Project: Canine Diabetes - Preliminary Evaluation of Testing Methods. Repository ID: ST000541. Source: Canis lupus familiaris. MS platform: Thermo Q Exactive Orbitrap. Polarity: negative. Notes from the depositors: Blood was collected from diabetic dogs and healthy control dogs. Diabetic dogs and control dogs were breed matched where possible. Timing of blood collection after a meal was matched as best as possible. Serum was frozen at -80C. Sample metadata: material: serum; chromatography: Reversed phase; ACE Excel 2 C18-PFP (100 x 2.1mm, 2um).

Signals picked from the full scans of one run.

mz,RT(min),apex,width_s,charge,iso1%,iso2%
652.2192,11.43,8.7e4,2,-,-,-
123.9021,11.43,7.3e4,19,-,-,-
315.1807,11.44,2.3e5,2,-,-,-
916.3713,11.44,7.2e4,1,-,-,-
121.0407,11.44,6.9e4,4,-,-,-
107.0361,11.45,4.5e5,12,-,-,-
100.0035,11.45,1.6e5,4,-,-,-
255.1600,11.45,1.1e5,2,-,-,-
319.1305,11.45,7.1e4,2,-,-,-
186.0561,11.45,5.1e5,2,1,14,-
349.1401,11.45,5.0e5,2,1,18,-
401.1109,11.45,1.7e5,2,1,15,-
429.0066,11.45,1.3e5,2,-,-,-
130.0657,11.45,1.2e5,2,-,-,-
955.3856,11.45,9.0e4,1,1,68,-
431.0048,11.45,7.6e4,1,-,-,-
433.0928,11.46,4.4e5,2,1,19,-
363.0907,11.46,2.0e5,2,1,20,-
449.0653,11.46,1.7e5,2,-,-,-
691.2307,11.46,1.1e5,2,1,40,-
116.0503,11.46,7.0e4,2,-,-,-
439.1095,11.46,3.6e5,3,1,25,-
399.1222,11.46,2.1e5,2,1,20,-
388.1134,11.46,1.2e5,2,-,-,-
501.0806,11.46,1.0e5,2,1,28,-
697.2460,11.46,8.6e4,2,1,42,-
451.0661,11.46,7.3e4,2,-,-,-
131.0363,11.46,2.1e5,15,-,-,-
170.8709,11.46,1.2e5,60,-,-,-
148.0517,11.47,1.1e5,15,-,-,-
140.0466,11.47,8.1e4,11,-,-,-
155.1077,11.47,7.2e4,2,-,-,-
213.0153,11.48,1.2e5,31,-,-,-
197.9631,11.48,1.1e5,62,-,-,-
88.0036,11.48,9.7e4,53,-,-,-
196.0250,11.48,8.2e4,63,-,-,-
178.9489,11.48,7.3e4,60,-,-,-
164.9272,11.50,3.3e5,65,-,-,-
248.9802,11.50,1.6e5,3,-,-,-
243.1600,11.50,3.3e5,2,1,14,-
294.9856,11.50,7.2e4,3,-,-,-
96.9693,11.51,2.4e5,91,-,-,-
387.2864,11.51,1.3e5,2,1,21,-
242.9433,11.55,3.6e5,68,1,6,-
310.9309,11.55,8.4e4,61,-,-,-
331.2491,11.55,8.3e4,2,1,18,-
164.9569,11.55,6.8e4,82,-,-,-
513.2450,11.56,1.3e5,2,1,30,9
166.9243,11.56,1.1e5,61,-,-,-
503.2166,11.56,7.3e4,2,1,29,32
201.1496,11.56,6.8e4,4,1,13,-
146.9610,11.60,1.2e5,61,-,-,-
248.0902,11.63,7.0e4,2,-,-,-
207.1026,11.64,8.1e4,2,-,-,-
365.2098,11.65,1.4e5,4,-,-,-
253.1444,11.66,1.7e5,2,1,16,-
397.2205,11.66,3.2e5,4,1,23,3
255.1601,11.66,9.2e4,3,1,15,-
88.9877,11.67,2.1e5,4,-,-,-
195.9129,11.67,8.5e4,2,-,-,-
197.9100,11.67,7.2e4,3,-,-,-
584.3568,11.70,1.8e5,5,-,-,-
331.2495,11.70,1.1e5,2,1,22,-
214.0873,11.74,9.6e4,2,1,23,-
445.2960,11.75,1.3e5,2,1,31,-
335.1862,11.76,1.2e5,3,1,29,-
88.9877,11.77,2.2e5,6,-,-,-
311.1863,11.78,1.8e5,2,1,21,-
193.0868,11.78,8.3e4,2,1,17,-
269.1758,11.79,1.7e5,2,1,19,-
102.9566,11.81,5.1e5,98,-,-,-
325.2019,11.81,1.2e5,2,1,19,-
187.1339,11.83,1.3e5,9,-,-,-
180.8996,11.86,1.1e5,100,-,-,-
207.1389,11.86,1.7e5,3,1,13,-
104.9537,11.87,1.9e5,98,-,-,-
201.9912,11.88,1.4e5,3,1,7,33
331.2490,11.89,1.1e5,2,1,21,-
307.1548,11.90,1.1e5,2,1,18,-
239.1652,11.91,1.1e5,2,1,17,-
119.9470,11.93,1.6e5,63,-,-,-
117.0199,11.93,7.0e4,6,-,-,-
314.1609,11.96,2.9e5,2,1,17,-
240.0877,11.96,1.5e5,2,1,11,-
197.0818,11.96,8.7e4,2,-,-,-
199.1338,11.97,6.9e4,6,-,-,-
92.9277,11.98,7.1e4,98,-,-,-
257.1757,12.00,1.4e5,2,1,18,-
309.1707,12.01,3.9e5,2,1,19,-
88.9877,12.01,1.5e5,13,-,-,-
214.0873,12.06,9.5e4,2,1,19,-
180.9730,12.07,3.4e5,99,-,-,-
93.0074,12.07,1.1e5,6,-,-,-
279.1599,12.07,7.0e4,2,1,18,-
177.0919,12.10,8.8e4,2,1,15,-
236.1416,12.10,8.5e4,2,1,16,-
329.1522,12.12,1.7e5,2,1,18,30
236.1055,12.12,1.4e5,2,1,14,-
351.1344,12.12,6.8e4,2,1,20,31
361.1631,12.12,4.2e5,2,1,20,4
221.1543,12.12,1.2e5,2,1,19,-
170.9442,12.12,8.0e4,88,-,-,-
273.2071,12.12,8.0e4,2,-,-,-
395.2436,12.12,9.8e4,2,1,30,-
92.0066,12.14,2.6e5,83,-,-,-
169.1233,12.16,7.0e4,2,1,11,-
377.1579,12.17,8.0e4,2,1,21,-
239.1651,12.17,7.0e4,2,1,17,-
207.1389,12.19,2.8e5,3,1,15,-
243.1963,12.20,7.9e4,2,1,15,-
90.9332,12.24,7.7e4,43,-,-,-
129.9758,12.24,2.4e5,63,-,-,-
313.2384,12.27,8.8e4,3,1,21,-
136.8947,12.27,1.1e5,74,-,-,-
91.0296,12.31,7.9e4,94,-,-,-
315.2539,12.33,6.8e4,4,1,20,-
435.2962,12.34,3.0e5,2,1,23,4
425.2677,12.34,9.5e4,2,1,22,34
146.9660,12.35,1.7e5,62,-,-,-
309.1707,12.38,2.7e5,5,1,20,-
248.9603,12.39,1.7e5,99,-,-,-
93.0074,12.40,1.1e5,98,-,-,-
378.2413,12.42,1.6e5,2,1,22,-
277.1806,12.42,8.1e4,2,1,27,-
313.2384,12.43,1.1e5,2,1,19,-
588.3297,12.48,1.5e5,9,1,32,10
271.1913,12.48,9.9e4,2,1,22,-
498.2626,12.49,1.2e5,2,1,29,-
309.1707,12.52,3.9e5,2,1,20,-
315.2538,12.52,7.3e4,2,1,20,-
437.2405,12.53,1.5e5,3,1,24,-
283.1913,12.53,6.9e4,2,-,-,-
785.4739,12.54,2.6e5,2,1,51,45
258.9156,12.54,8.6e4,98,-,-,-
488.2378,12.55,1.1e5,4,-,-,-
512.2992,12.57,4.8e5,3,1,28,6
524.2781,12.57,9.2e4,4,1,35,-
191.1077,12.57,5.0e5,3,1,13,-
500.2783,12.57,1.0e5,5,1,27,27
99.9255,12.58,1.5e5,14,-,-,-
197.9631,12.58,8.2e4,25,-,-,-
112.9986,12.61,1.6e5,7,-,-,-
307.1163,12.61,9.6e4,2,1,15,-
435.2500,12.61,9.1e4,2,1,33,-
498.2627,12.62,1.6e5,2,1,29,-
146.9659,12.63,1.5e5,25,-,-,-
538.3149,12.64,1.4e5,3,1,26,-
300.0668,12.65,9.2e4,3,1,20,-
562.3148,12.66,1.3e5,3,1,34,-
654.3025,12.68,1.5e5,3,1,35,10
576.2861,12.68,1.0e5,3,1,30,32
398.9363,12.69,1.2e5,6,-,-,-
315.2538,12.70,3.7e5,2,1,21,-
556.3257,12.72,7.6e4,2,1,35,-
368.9763,12.72,2.2e5,7,-,-,-
239.1288,12.73,1.1e5,3,1,17,-
412.9663,12.73,4.7e5,7,-,-,-
564.3303,12.77,1.1e5,7,1,33,-
429.1507,12.77,7.1e4,2,1,29,-
393.1008,12.77,1.5e5,2,1,33,-
329.1523,12.77,1.4e5,2,1,19,29
351.1344,12.77,8.3e4,2,-,-,-
112.9986,12.78,1.6e5,21,-,-,-
383.2416,12.78,7.5e4,2,1,22,-
313.0784,12.80,3.4e5,3,1,28,15
606.3022,12.81,7.8e4,6,-,-,-
279.1963,12.83,3.5e5,2,1,17,-
90.9332,12.85,9.1e4,41,-,-,-
476.2782,12.89,2.3e5,2,1,27,-
249.1495,12.90,7.7e4,2,1,17,-
500.2783,12.92,5.2e5,2,1,27,6
524.2780,12.93,4.1e5,2,1,30,9
249.1130,12.94,1.4e5,2,1,15,-
263.1651,12.95,1.2e5,3,1,19,-
285.2070,12.95,1.4e5,2,1,19,-
383.2413,12.96,3.2e5,2,1,21,4
351.2305,12.96,1.5e5,2,1,19,34
632.3179,12.97,2.4e5,3,1,32,9
554.3018,12.98,1.7e5,3,1,29,35
636.2609,12.98,9.7e4,3,1,44,-
295.1549,12.99,2.8e5,2,1,16,-
163.8974,13.00,6.1e5,71,-,-,-
656.3182,13.00,2.0e5,3,1,37,9
578.3020,13.00,1.3e5,3,1,38,34
660.2609,13.00,8.7e4,3,1,40,20
118.9237,13.02,1.1e5,35,-,-,-
544.2655,13.05,9.7e4,2,1,30,-
526.3157,13.05,3.1e5,3,1,29,-
538.3149,13.07,7.5e4,3,1,31,-
211.1702,13.08,7.3e4,2,1,18,-
333.2069,13.08,6.9e4,2,1,28,-
255.1600,13.08,1.2e5,2,1,16,-
121.9047,13.10,1.5e5,68,-,-,-
313.2383,13.10,9.3e4,2,1,20,-
164.8972,13.10,7.4e4,50,-,-,-
165.8944,13.11,2.2e5,67,-,-,-
680.3177,13.11,1.2e5,2,1,31,-
119.9075,13.11,4.7e5,71,-,-,-
602.3025,13.11,7.9e4,2,1,32,38
656.3180,13.12,3.4e5,3,1,33,8
174.9259,13.12,1.2e5,6,1,16,-
528.3042,13.12,9.9e4,3,-,-,-
101.9411,13.12,7.9e4,31,-,-,-
622.2887,13.12,7.4e4,4,1,32,-
578.3017,13.12,2.7e5,2,1,30,33
660.2610,13.12,1.8e5,3,1,52,17
637.2634,13.12,1.7e5,3,1,37,5
130.9362,13.12,8.4e4,5,-,-,-
554.3018,13.13,5.3e5,3,1,27,38
112.9986,13.13,1.4e5,10,-,-,-
265.1476,13.13,5.5e5,9,1,15,5
504.3051,13.13,1.7e5,3,1,28,-
526.2924,13.13,1.6e5,2,1,34,-
161.0458,13.13,1.3e5,221,-,-,-
712.2613,13.13,7.8e4,4,1,36,-
700.3057,13.13,7.7e4,4,1,36,-
636.2608,13.14,3.9e5,3,-,-,-
279.1963,13.16,1.1e5,2,-,-,-
297.1527,13.17,2.5e5,24,-,-,-
475.3063,13.17,9.3e4,2,1,32,-
224.0927,13.18,2.2e5,3,1,13,-
295.2275,13.19,1.5e5,2,1,18,-
362.8752,13.19,8.2e4,131,-,-,-
266.1031,13.19,8.1e4,2,-,-,-
90.9332,13.21,8.7e4,3,-,-,-
614.3460,13.22,5.3e5,3,1,34,8
89.0240,13.23,1.1e5,90,-,-,-
119.9469,13.23,9.9e4,23,-,-,-
277.1807,13.24,2.0e5,2,1,20,-
452.2783,13.26,2.3e5,3,1,29,6
526.2935,13.26,2.5e5,2,1,32,9
313.2383,13.27,1.1e5,3,1,22,-
552.3304,13.27,1.1e5,4,1,29,-
271.2277,13.28,2.3e5,2,1,19,-
146.9659,13.28,1.0e5,22,-,-,-
90.9332,13.28,8.7e4,15,-,-,-
182.9001,13.32,8.0e4,24,-,-,-
590.3460,13.33,1.9e5,3,1,32,-
300.0669,13.33,7.7e4,2,1,26,-
682.3337,13.34,1.2e5,2,1,33,11
604.3175,13.34,7.8e4,2,1,34,48
271.0642,13.34,7.1e4,2,-,-,-
686.2762,13.34,7.5e4,3,1,48,-
92.0250,13.37,2.6e5,29,-,-,-
608.3179,13.37,2.1e5,3,1,31,6
530.3017,13.37,1.6e5,3,1,27,30
107.0441,13.37,1.5e5,11,-,-,-
112.9986,13.38,1.4e5,24,-,-,-
612.2609,13.38,1.7e5,3,1,45,-
311.2227,13.41,1.7e5,2,1,20,-
520.2653,13.45,1.1e5,3,1,27,-
552.2033,13.45,9.9e4,3,1,34,-
212.9106,13.45,7.8e4,19,-,-,-
98.9389,13.45,1.2e5,36,-,-,-
478.2936,13.47,9.3e4,3,1,27,-
116.9617,13.47,7.0e4,8,-,-,-
92.0066,13.48,2.4e5,37,-,-,-
102.9332,13.49,1.6e5,81,-,-,-
205.9661,13.49,7.2e4,6,-,-,-
174.8870,13.49,1.3e5,23,-,-,-
99.9254,13.50,2.5e5,55,-,-,-
256.8461,13.51,1.1e5,20,-,-,-
116.9609,13.51,7.2e4,6,-,-,-
92.0250,13.52,2.5e5,10,-,-,-
99.9254,13.52,2.4e5,5,-,-,-
96.9693,13.52,1.1e5,8,-,-,-
131.0363,13.52,1.7e5,6,-,-,-
122.0360,13.52,1.7e5,6,-,-,-
163.0625,13.52,1.4e5,6,-,-,-
148.0516,13.52,9.8e4,2,-,-,-
309.1739,13.52,1.3e5,9,-,-,-
295.2276,13.52,9.9e4,2,1,20,-
345.1319,13.54,8.5e4,2,1,22,-
269.1310,13.55,1.3e5,41,-,-,-
480.3043,13.56,2.9e5,4,1,27,-
688.2614,13.56,1.5e5,4,1,33,47
680.2484,13.56,1.2e5,5,1,54,21
676.3059,13.56,1.1e5,5,1,38,-
598.2902,13.56,9.4e4,4,-,-,-
147.9268,13.57,9.3e4,21,-,-,-
130.9361,13.57,7.5e4,6,-,-,-
614.3458,13.58,6.7e4,3,1,36,-
116.8940,13.59,7.3e4,9,-,-,-
295.2279,13.60,7.1e4,2,1,22,-
99.9254,13.61,2.4e5,3,-,-,-
96.9693,13.63,1.0e5,37,-,-,-
478.2938,13.64,6.1e5,3,1,27,-
353.2002,13.66,8.0e4,7,1,19,-
719.5344,13.66,6.8e4,41,-,-,-
119.9469,13.67,7.9e4,60,-,-,-
92.0250,13.68,2.5e5,6,-,-,-
297.2432,13.69,4.8e5,2,1,21,-
99.9254,13.70,2.4e5,4,-,-,-
116.9618,13.70,8.5e4,9,1,9,-
311.1685,13.71,5.7e5,29,-,-,-
112.9986,13.73,1.3e5,11,-,-,-
706.2646,13.74,7.2e4,4,1,53,-
639.2789,13.74,1.8e5,4,-,-,-
506.3207,13.75,8.9e4,3,1,32,-
116.8954,13.75,8.5e4,10,-,-,-
714.2767,13.75,6.9e4,4,1,33,45
634.3334,13.75,4.3e5,4,1,35,-
556.3173,13.75,3.0e5,4,1,33,38
638.2765,13.75,4.8e5,4,-,-,-
312.1718,13.77,1.3e5,27,-,-,-
99.9254,13.78,2.5e5,5,-,-,-
526.3513,13.80,1.8e5,4,1,28,-
187.9418,13.80,1.1e5,133,-,-,-
98.9389,13.80,1.5e5,24,-,-,-
116.8934,13.80,7.1e4,2,-,-,-
99.9254,13.81,2.4e5,2,-,-,-
616.3619,13.83,1.4e5,3,1,36,-
297.2433,13.84,7.3e4,2,1,13,-
99.9254,13.86,2.5e5,4,-,-,-
328.9036,13.87,6.8e4,52,-,-,-
231.9315,13.89,3.7e5,189,-,-,-
165.0407,13.90,5.4e5,3,-,-,-
112.9987,13.90,1.2e5,7,-,-,-
146.9659,13.90,1.0e5,41,-,-,-
297.2433,13.90,8.6e4,3,1,28,-
554.3457,13.91,2.3e5,8,-,-,-
116.9636,13.92,8.7e4,7,-,-,-
319.2277,13.92,3.1e5,2,1,26,-
555.3495,13.93,7.1e4,6,-,-,-
262.9112,13.93,7.0e4,62,-,-,-
189.9314,13.94,2.0e5,162,-,-,-
174.8870,13.94,1.7e5,61,-,-,-
498.9303,13.95,3.2e5,8,1,12,5
466.2934,13.96,9.6e4,3,1,25,-
552.3669,13.97,1.7e5,4,1,29,-
99.9254,13.97,2.8e5,10,-,-,-
592.3618,14.01,1.9e5,3,1,36,-
102.9329,14.01,1.8e5,35,-,-,-
116.9618,14.01,1.1e5,20,-,-,-
291.1602,14.02,7.0e4,3,-,-,-
145.9416,14.02,1.2e5,170,-,-,-
182.9001,14.04,8.1e4,62,-,-,-
748.5690,14.04,1.4e5,90,-,-,-
93.0073,14.05,1.0e5,109,-,-,-
99.9254,14.06,2.9e5,2,-,-,-
747.5656,14.06,3.1e5,121,-,-,-
116.9622,14.09,1.1e5,1,-,-,-
626.2766,14.09,8.9e4,3,1,43,17
252.9032,14.10,6.8e4,54,-,-,-
116.8947,14.11,1.1e5,8,-,-,-
99.9254,14.11,2.8e5,4,-,-,-
247.1701,14.12,1.2e5,2,1,17,-
299.2589,14.13,1.2e5,3,1,18,-
361.2051,14.16,1.9e5,2,1,18,-
120.9965,14.16,9.0e4,2,-,-,-
746.5542,14.19,1.0e5,34,-,-,-
116.9605,14.19,9.9e4,3,-,-,-
271.2278,14.19,8.5e4,3,1,13,-
176.8841,14.19,6.7e4,62,-,-,-
509.1241,14.21,1.1e5,51,-,-,-
112.9986,14.22,1.2e5,69,-,-,-
116.9619,14.23,1.2e5,3,1,12,-
91.0297,14.24,9.3e4,64,-,-,-
102.9328,14.25,1.7e5,9,-,-,-
99.9254,14.26,3.0e5,8,-,-,-
299.2590,14.26,2.5e5,2,1,22,-
116.8951,14.26,1.2e5,9,-,-,-
91.0297,14.28,1.1e5,3,-,-,-
480.3095,14.28,2.4e5,2,1,26,-
90.9331,14.28,9.8e4,58,-,-,-
92.0250,14.29,3.3e5,46,-,-,-
90.0094,14.29,9.7e4,1,-,-,-
104.0251,14.29,9.7e4,2,-,-,-
293.1789,14.30,2.2e5,10,1,17,-
325.1840,14.30,5.1e5,31,1,22,-
212.9107,14.30,1.3e5,61,-,-,-
745.5503,14.31,2.0e5,39,-,-,-
98.9389,14.32,1.9e5,33,-,-,-
299.2589,14.34,2.8e5,2,1,21,-
199.8508,14.38,1.3e5,51,-,-,-
96.9693,14.40,7.7e4,22,-,-,-
169.8340,14.42,1.2e5,44,-,-,-
167.8366,14.42,1.0e5,44,-,-,-
636.3491,14.44,1.3e5,4,1,33,-
558.3331,14.44,1.0e5,4,1,34,-
570.3676,14.46,1.3e5,4,-,-,-
640.2922,14.46,2.4e5,4,1,40,-
155.8656,14.47,1.3e5,63,-,-,-
116.9637,14.47,1.1e5,7,-,-,-
548.2965,14.48,8.6e4,3,1,35,-
580.2346,14.48,1.7e5,2,1,33,14
117.0599,14.51,7.9e4,3,-,-,-
99.9254,14.53,3.1e5,15,-,-,-
116.9619,14.54,1.3e5,22,-,-,-
773.5818,14.54,7.6e4,78,-,-,-
98.9389,14.55,2.0e5,7,-,-,-
92.0250,14.57,3.6e5,19,-,-,-
99.9253,14.58,2.8e5,3,-,-,-
99.9254,14.60,2.8e5,2,-,-,-
641.2946,14.64,5.6e5,5,1,30,8
558.3332,14.65,5.5e5,5,1,28,33
708.2801,14.65,1.4e5,6,1,52,-
668.2879,14.65,7.0e4,5,-,-,-
716.2923,14.65,1.2e5,5,-,-,-
638.2979,14.65,7.6e4,5,1,39,-
